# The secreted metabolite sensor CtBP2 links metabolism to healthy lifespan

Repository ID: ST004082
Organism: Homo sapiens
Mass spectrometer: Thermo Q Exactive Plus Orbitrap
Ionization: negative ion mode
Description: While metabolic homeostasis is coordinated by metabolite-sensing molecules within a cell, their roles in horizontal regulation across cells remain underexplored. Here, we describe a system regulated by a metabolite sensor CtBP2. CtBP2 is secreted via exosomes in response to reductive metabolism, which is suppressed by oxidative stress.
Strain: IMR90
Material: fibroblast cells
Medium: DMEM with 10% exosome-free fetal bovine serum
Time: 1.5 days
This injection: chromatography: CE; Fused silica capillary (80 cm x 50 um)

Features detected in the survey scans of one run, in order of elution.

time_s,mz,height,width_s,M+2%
287,223.009,5.6e4,5,-
287,209.030,5.3e4,5,-
287,317.051,5.3e4,3,-
287,174.988,5.3e4,3,-
287,213.040,5.3e4,4,-
287,126.020,5.3e4,4,-
287,205.072,5.2e4,3,-
287,383.083,5.2e4,4,-
287,363.057,5.1e4,3,-
287,349.078,5.1e4,3,-
287,349.005,5.1e4,4,-
287,399.114,5.0e4,4,-
287,235.082,4.9e4,3,-
287,395.083,4.9e4,4,-
287,263.077,4.9e4,5,-
287,321.010,4.9e4,5,-
287,243.051,4.8e4,3,-
287,283.103,4.8e4,5,-
287,425.094,4.8e4,3,-
287,251.004,4.8e4,4,-
287,190.036,4.7e4,3,-
287,303.093,4.7e4,6,-
287,241.036,4.7e4,4,-
287,291.072,4.7e4,5,-
287,275.004,4.6e4,3,-
287,123.045,4.5e4,3,-
287,220.994,4.5e4,4,-
287,517.141,4.5e4,2,-
287,345.046,4.5e4,4,-
287,181.014,4.4e4,6,-
287,413.094,4.4e4,3,-
287,239.041,4.4e4,4,-
287,72.009,4.4e4,2,-
287,357.067,4.3e4,3,-
287,215.056,4.3e4,3,-
287,306.994,4.2e4,2,-
287,397.099,4.2e4,6,-
287,399.078,4.2e4,3,-
287,275.077,4.1e4,3,-
287,369.067,4.1e4,6,-
287,325.041,4.1e4,5,-
287,387.078,4.0e4,5,-
287,391.052,4.0e4,4,-
287,351.093,3.8e4,7,-
287,411.078,3.8e4,3,-
287,309.010,3.8e4,4,-
287,217.072,3.8e4,4,-
287,407.083,3.8e4,4,-
287,501.146,3.7e4,5,-
287,393.067,3.7e4,3,-
287,323.026,3.7e4,5,-
287,363.093,3.7e4,3,-
287,347.062,3.6e4,5,-
287,421.062,3.6e4,5,-
287,95.014,3.6e4,3,-
287,245.067,3.5e4,4,-
287,346.143,3.5e4,3,-
287,311.025,3.4e4,2,-
287,447.135,3.3e4,4,-
287,281.015,3.3e4,9,-
287,333.083,3.3e4,4,-
287,381.104,3.3e4,5,-
287,312.094,3.3e4,4,-
287,333.104,3.2e4,4,-
287,195.030,3.2e4,5,-
287,197.045,3.2e4,3,-
287,93.035,3.2e4,4,-
287,377.072,3.2e4,5,-
287,165.019,3.1e4,5,-
287,151.040,3.1e4,4,-
287,302.999,3.0e4,3,-
287,358.107,3.0e4,5,-
287,427.109,3.0e4,4,-
287,443.104,3.0e4,4,-
287,123.009,3.0e4,4,-
287,280.067,2.9e4,3,-
287,385.135,2.9e4,5,-
287,333.010,2.8e4,5,-
287,208.046,2.5e4,4,-
287,163.025,3.1e5,4,-
287,88.004,3.1e5,2,-
287,145.014,3.0e5,3,-
287,115.004,2.7e5,3,-
287,165.040,2.4e5,4,-
287,99.009,2.3e5,3,-
287,72.993,2.2e5,3,-
287,173.009,2.1e5,3,-
287,157.014,1.7e5,3,-
287,127.004,1.7e5,3,-
287,142.999,1.6e5,3,-
287,115.999,1.5e5,2,-
287,158.993,1.4e5,2,-
287,149.045,1.3e5,3,-
287,203.020,1.3e5,3,-
287,154.999,1.2e5,3,-
287,169.014,1.2e5,4,-
287,187.025,1.1e5,3,-
287,189.004,1.1e5,3,-
287,119.035,1.1e5,4,-
287,261.025,1.1e5,3,-
287,215.020,1.1e5,3,-
287,118.015,1.1e5,2,-
287,217.035,1.0e5,3,-
287,247.046,8.9e4,3,-
287,231.015,8.9e4,3,-
287,185.009,8.7e4,3,-
287,277.020,8.6e4,3,-
287,102.020,8.6e4,4,-
287,245.030,8.4e4,4,-
287,291.036,8.1e4,3,-
287,321.046,7.9e4,3,-
287,132.030,7.7e4,3,-
287,289.020,7.6e4,3,-
287,259.009,7.5e4,3,-
287,100.988,7.3e4,4,-
287,146.009,7.0e4,3,-
287,186.988,7.0e4,4,-
287,170.993,6.9e4,4,-
287,148.025,6.8e4,3,-
287,130.015,6.7e4,3,-
287,381.067,6.7e4,2,-
287,188.020,6.3e4,4,-
287,273.025,6.3e4,4,-
287,158.009,6.2e4,2,-
287,142.015,5.9e4,2,-
287,232.994,5.9e4,4,-
287,160.025,5.7e4,3,-
287,158.022,5.5e4,2,-
287,287.041,5.4e4,3,-
287,183.030,5.2e4,4,-
287,290.999,5.1e4,3,-
287,365.036,5.1e4,3,-
287,114.020,5.1e4,2,-
287,74.025,4.9e4,3,-
287,267.036,4.9e4,4,-
287,197.009,4.9e4,3,-
287,206.031,4.7e4,3,-
287,379.052,4.6e4,4,-
287,228.999,4.6e4,4,-
287,220.046,4.6e4,3,-
287,156.978,4.5e4,4,-
287,213.004,4.4e4,5,-
287,157.051,4.3e4,5,-
287,128.983,4.2e4,5,-
287,156.030,4.1e4,4,-
287,121.051,4.1e4,3,-
287,86.025,4.1e4,4,-
287,176.020,4.1e4,3,-
287,204.015,4.0e4,5,-
287,178.036,3.9e4,2,-
287,144.030,3.9e4,5,-
287,172.025,3.8e4,5,-
287,381.031,3.7e4,4,-
287,353.036,3.7e4,5,-
287,317.015,3.7e4,5,-
287,140.983,3.6e4,3,-
287,236.041,3.6e4,2,-
287,244.994,3.5e4,3,-
287,377.036,3.5e4,4,-
287,204.051,3.3e4,4,-
287,459.135,3.3e4,4,-
287,327.057,3.3e4,5,-
287,218.031,3.2e4,3,-
287,174.041,3.1e4,4,-
287,383.047,2.9e4,4,-
287,301.020,2.9e4,5,-
287,169.051,2.8e4,5,-
287,355.052,2.8e4,4,-
287,315.036,2.8e4,3,-
287,260.041,2.7e4,4,-
287,367.015,2.7e4,3,-
287,301.057,2.7e4,5,-
287,264.036,2.5e4,3,-
287,250.057,2.5e4,4,-
287,330.104,2.5e4,4,-
287,257.067,2.5e4,4,-
287,471.099,2.1e4,5,-
288,211.025,4.1e4,4,-
288,162.041,3.5e4,4,-
288,192.051,2.9e4,5,-
289,287.098,2.1e5,2,-
289,317.109,1.4e5,8,-
289,373.135,6.3e4,7,-
290,545.229,1.8e5,4,-
290,154.062,9.5e4,2,-
290,359.083,5.4e4,5,-
290,130.087,2.6e5,3,-
290,336.141,1.6e5,2,-
291,359.119,2.6e5,2,-
291,393.161,1.3e5,2,-
291,244.067,8.4e4,3,-
291,89.024,7.2e4,3,-
291,90.789,6.4e4,3,-
291,331.088,5.9e4,4,-
291,228.072,3.0e5,5,-
291,503.178,1.9e5,3,-
291,396.127,1.8e5,3,-
291,594.218,1.2e5,3,-
291,96.969,1.1e5,2,-
291,71.013,6.8e4,3,-
291,503.680,5.4e4,2,-
291,763.384,4.7e4,3,-
291,181.464,3.5e4,5,-
291,763.405,2.6e4,4,-
291,96.986,2.2e4,4,-
292,330.122,2.9e5,3,-
292,131.091,4.9e4,3,-
292,71.907,4.6e4,4,-
292,134.993,2.8e5,3,-
292,286.114,2.5e5,3,-
292,87.009,1.4e5,6,-
292,74.025,1.1e5,4,-
292,148.044,9.1e4,3,-
292,329.072,8.0e4,4,-
292,127.051,8.0e4,3,-
292,431.151,6.4e4,3,-
292,165.004,4.9e4,4,-
292,73.029,4.5e4,3,-
292,371.136,4.4e4,3,-
292,158.993,3.9e4,2,-
292,293.015,3.1e4,2,-
293,78.959,1.9e5,3,-
293,342.067,8.3e4,3,-
293,192.999,4.2e4,5,-
293,321.010,2.0e4,2,-
293,159.989,2.7e4,3,-
293,724.025,1.9e4,5,-
294,309.010,1.3e4,2,-
294,141.019,1.1e4,2,-
294,88.040,1.1e5,6,-
294,364.154,4.6e4,3,-
294,195.051,6.7e3,3,-
294,349.122,6.2e3,8,-
294,200.980,5.6e3,3,-
294,237.061,5.4e3,5,-
294,191.056,4.6e3,4,-
294,260.989,4.4e3,4,-
295,96.970,2.8e5,4,-
295,131.091,4.7e4,2,-
295,556.002,1.7e4,67,-
295,241.088,1.4e4,3,-
295,221.066,1.1e4,3,-
295,441.101,9.2e3,4,-
295,423.091,8.4e3,3,-
295,193.035,8.3e3,2,-
295,255.072,6.7e3,5,-
295,291.095,5.0e3,4,-
295,287.098,4.9e3,3,-
295,489.193,4.9e3,4,-
295,78.959,2.6e5,3,-
295,116.072,2.0e5,6,-
295,283.067,1.0e4,4,-
295,345.140,8.5e3,4,-
295,357.151,5.9e3,4,-
295,253.093,5.7e3,3,-
295,307.103,5.2e3,3,-
296,118.051,1.6e5,5,-
296,113.024,1.7e4,2,-
296,225.061,1.3e4,4,-
296,463.073,9.4e3,8,-
296,457.096,7.9e3,3,-
296,241.101,6.0e3,4,-
296,156.991,5.7e3,6,-
296,365.096,5.7e3,7,-
296,277.033,5.0e3,4,-
296,121.003,5.0e3,5,-
296,460.115,4.4e3,3,-
296,597.060,7.6e3,6,-
296,145.059,6.9e3,3,-
296,135.997,4.9e3,4,-
296,145.058,4.8e3,3,-
297,108.012,1.7e4,5,-
297,232.970,9.9e3,6,-
297,214.048,2.3e5,5,-
297,203.082,1.7e5,5,-
297,312.025,2.0e4,4,-
297,142.066,7.9e3,4,-
297,494.104,7.3e3,4,-
297,365.135,5.9e3,4,-
298,127.051,5.6e4,3,-
298,163.040,1.3e4,6,-
298,75.562,1.1e4,6,-
298,426.161,5.7e3,5,-
298,216.975,5.4e3,3,-
298,662.262,5.2e3,8,-
299,118.051,2.8e5,3,-
299,377.025,7.6e4,9,-
299,128.035,2.0e4,3,-
299,447.099,6.7e3,12,-
299,302.134,5.6e3,10,-
299,360.117,5.6e3,3,-
299,182.071,4.6e3,12,-
299,412.146,4.4e3,5,-
299,533.692,1.0e4,6,-
299,89.024,8.0e3,4,-
299,176.936,7.2e3,6,-
300,119.050,1.2e4,4,-
300,446.187,5.8e3,7,-
300,264.109,5.3e3,4,-
301,148.044,1.6e5,7,-
301,147.045,1.5e4,6,-
301,329.086,8.1e3,11,-
301,280.994,5.0e3,11,-
301,533.191,1.8e4,6,-
301,383.114,1.5e4,6,-
301,244.067,1.1e4,4,-
301,325.125,8.5e3,3,-
301,481.091,7.1e3,5,-
301,327.151,5.3e3,5,-
301,378.029,5.3e3,3,-
301,183.078,5.1e3,4,-
301,71.014,5.0e3,3,-
301,511.165,5.0e3,3,-
301,448.167,4.8e3,8,-
302,127.051,7.8e4,4,-
302,163.040,1.4e4,3,-
302,336.141,9.1e3,5,-
302,150.039,9.0e3,9,-
302,530.172,7.1e3,7,-
302,104.035,1.3e5,3,-
302,115.999,9.1e3,13,-
302,260.059,5.1e3,6,-
303,326.135,2.6e4,6,-
303,88.988,2.2e5,7,-
303,124.007,5.7e4,3,-
303,154.062,4.4e4,5,-
303,278.043,1.4e4,8,-
303,262.048,1.1e4,8,-
303,93.034,1.1e4,8,-
303,252.039,5.8e3,3,-
304,148.044,1.7e5,3,-
304,216.028,3.5e4,5,-
304,128.035,2.7e4,4,-
304,163.040,1.4e4,3,-
304,119.050,1.2e4,5,-
304,696.030,1.1e4,17,-
304,241.050,4.7e3,6,-
304,147.045,1.8e4,4,-
304,274.141,1.4e4,10,-
304,345.145,8.3e3,6,-
304,555.994,5.4e3,3,-
304,286.102,4.7e3,11,-
305,243.038,2.7e5,7,1
305,127.051,9.8e4,5,-
305,682.014,3.7e4,13,-
305,146.059,2.0e4,9,-
305,313.113,1.5e4,10,-
305,168.066,9.6e3,9,-
305,310.141,8.3e3,7,-
305,280.103,6.7e3,6,-
305,299.124,5.8e3,5,-
305,125.035,5.6e3,13,-
305,79.957,5.2e3,3,-
305,372.117,4.6e3,4,-
305,246.020,4.4e3,9,-
305,291.131,1.8e5,6,1
305,146.065,1.3e5,8,-
305,119.054,2.9e4,2,-
305,341.015,6.9e3,6,-
305,101.072,6.1e3,9,-
306,78.959,2.9e5,2,-
306,74.025,6.8e4,2,-
306,266.088,9.5e3,10,-
306,264.120,5.0e4,7,-
306,480.183,4.6e4,9,3
306,710.009,1.8e4,10,-
306,250.104,1.3e4,7,-
306,235.057,1.1e4,4,-
307,88.988,2.3e5,4,-
307,104.035,2.0e5,5,1
307,124.007,1.9e5,4,-
307,578.160,1.6e4,7,-
307,194.946,8.3e4,18,-
307,270.076,1.1e4,4,-
307,570.178,7.3e3,4,-
308,79.957,1.3e4,3,-
308,223.093,7.2e3,4,-
308,432.102,4.5e3,8,-
308,74.025,9.9e4,5,-
308,292.923,2.7e4,12,-
308,202.012,2.2e4,5,-
308,390.900,6.0e3,5,-
308,72.009,5.6e3,11,-
309,116.983,1.3e5,7,-
309,237.109,2.2e4,4,-
309,334.125,1.9e4,6,-
309,299.062,1.8e4,5,-
309,267.073,7.9e3,5,-
309,259.091,4.8e3,4,-
309,216.028,1.2e5,5,2
309,126.003,1.9e4,3,-
309,279.052,1.6e4,5,-
309,515.915,1.1e4,8,-
309,307.114,7.7e3,8,-
309,238.010,5.2e3,4,-
309,214.039,4.5e3,5,-
310,88.988,1.5e5,3,-
310,125.007,4.8e3,3,-
311,417.938,1.8e4,13,-
311,108.996,1.4e4,12,-
